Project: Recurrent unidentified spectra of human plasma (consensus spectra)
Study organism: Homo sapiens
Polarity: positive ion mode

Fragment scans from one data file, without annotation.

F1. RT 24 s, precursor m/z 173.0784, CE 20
> 62.9817;8
> 72.0807;12
> 84.9597;35
> 89.9397;6
> 90.9476;11
> 110.0086;7
> 121.0276;6
> 125.9608;8
> 128.0193;44
> 130.0395;20
> 130.9663;16
> 146.0298;9
> 148.9770;26
> 149.0226;14
> 173.0784;999

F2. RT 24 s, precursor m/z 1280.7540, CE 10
> 90.9766;75
> 106.9505;53
> 122.9244;56
> 158.9640;179
> 174.9380;81
> 191.0766;38
> 226.9514;999
> 227.9545;27
> 242.9253;369
> 244.9235;31
> 258.8990;37
> 327.0509;75
> 362.9259;118
> 378.9008;22
> 430.9136;70

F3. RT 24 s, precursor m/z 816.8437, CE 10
> 158.9640;57
> 226.9514;438
> 242.9253;27
> 294.9389;29
> 362.9261;355
> 408.9189;502
> 409.9205;44
> 430.9135;999
> 431.9175;30
> 476.9065;116
> 498.9013;125
> 544.8941;504
> 545.8960;55
> 566.8878;54
> 612.8810;218
> 680.8683;225
> 681.8701;32
> 748.8557;58

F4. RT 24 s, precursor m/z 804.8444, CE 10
> 90.9751;37
> 158.9626;89
> 226.9502;999
> 227.9535;30
> 294.9377;46
> 362.9253;301
> 430.9128;359
> 431.9163;23
> 498.9004;118
> 566.8880;106
> 634.8755;66
> 702.8630;67
> 770.8503;40

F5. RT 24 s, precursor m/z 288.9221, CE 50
> 90.9763;999

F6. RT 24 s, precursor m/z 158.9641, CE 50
> 55.0542;77
> 55.9344;232
> 55.9452;67
> 56.0495;22
> 56.9423;92
> 62.9818;999
> 68.0494;25
> 70.0652;816
> 71.9292;29
> 72.9372;259
> 83.0491;84
> 90.9477;84
> 90.9767;290
> 112.0868;74
> 115.0541;41
> 143.0728;33

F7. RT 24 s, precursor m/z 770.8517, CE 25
> 90.9765;48
> 158.9640;86
> 226.9514;999
> 294.9389;52
> 362.9263;203
> 430.9138;46

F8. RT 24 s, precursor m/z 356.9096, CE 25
> 90.9763;629
> 220.9343;999
> 288.9218;111

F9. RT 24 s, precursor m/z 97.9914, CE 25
> 56.9648;999

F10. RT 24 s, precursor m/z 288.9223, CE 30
> 90.9763;999

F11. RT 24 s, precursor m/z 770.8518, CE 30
> 90.9765;111
> 158.9639;192
> 226.9513;999
> 362.9262;44

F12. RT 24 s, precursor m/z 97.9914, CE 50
> 56.9649;999
